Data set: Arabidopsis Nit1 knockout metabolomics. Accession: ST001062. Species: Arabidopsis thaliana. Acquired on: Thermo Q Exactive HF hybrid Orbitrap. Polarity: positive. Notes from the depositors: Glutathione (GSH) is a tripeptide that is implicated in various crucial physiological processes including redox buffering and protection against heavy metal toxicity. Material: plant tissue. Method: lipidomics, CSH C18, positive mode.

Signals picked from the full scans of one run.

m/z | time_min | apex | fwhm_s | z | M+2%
681.6346 | 11.14 | 1.5e6 | 3 | 1 | -
562.5357 | 11.14 | 9.9e5 | 4 | 1 | -
327.3049 | 11.14 | 6.9e5 | 3 | 1 | -
990.9387 | 11.14 | 5.6e5 | 3 | 1 | -
904.8343 | 11.16 | 3.9e6 | 6 | 1 | 20
910.7900 | 11.16 | 5.3e5 | 8 | 1 | -
935.8049 | 11.16 | 2.2e6 | 7 | 1 | 25
878.8184 | 11.16 | 6.9e5 | 4 | 1 | 30
870.8076 | 11.16 | 6.2e5 | 5 | 1 | 16
214.1021 | 11.18 | 1.4e6 | 19 | - | -
216.0947 | 11.18 | 1.1e6 | 145 | - | -
1000.8492 | 11.19 | 1.7e6 | 4 | 1 | 33
150.0269 | 11.21 | 4.2e6 | 2 | - | -
808.5501 | 11.21 | 3.1e6 | 4 | 1 | 11
961.8208 | 11.21 | 2.3e6 | 4 | 1 | 24
909.7868 | 11.21 | 7.4e5 | 6 | - | -
959.8750 | 11.21 | 5.3e5 | 5 | - | -
404.7785 | 11.21 | 2.8e6 | 4 | 2 | -
167.0341 | 11.21 | 6.0e5 | 7 | - | -
131.1625 | 11.23 | 2.8e6 | 24 | - | -
858.8076 | 11.23 | 2.7e6 | 4 | 1 | 19
982.8811 | 11.26 | 1.1e6 | 5 | 1 | 30
722.6823 | 11.28 | 3.6e6 | 4 | 1 | 17
915.7940 | 11.28 | 3.3e6 | 4 | 1 | 30
727.6376 | 11.28 | 1.9e6 | 5 | 1 | 15
613.5715 | 11.28 | 1.7e6 | 4 | 1 | 12
630.5983 | 11.28 | 6.3e5 | 3 | 1 | -
848.5809 | 11.28 | 5.4e5 | 4 | 1 | -
1006.8965 | 11.29 | 1.5e6 | 4 | 1 | -
144.1749 | 11.29 | 7.8e5 | 24 | - | -
424.7940 | 11.30 | 1.1e6 | 6 | 2 | -
413.8018 | 11.32 | 2.1e6 | 5 | 2 | -
851.7626 | 11.32 | 9.5e5 | 3 | 1 | 32
826.5968 | 11.32 | 9.0e5 | 5 | 1 | -
551.5556 | 11.32 | 7.8e5 | 3 | 1 | -
871.8109 | 11.32 | 6.0e5 | 3 | - | -
870.8073 | 11.32 | 5.8e5 | 4 | - | -
1008.9016 | 11.32 | 5.2e5 | 4 | 1 | -
214.1015 | 11.34 | 1.2e6 | 4 | - | -
129.1024 | 11.34 | 5.5e5 | 40 | - | -
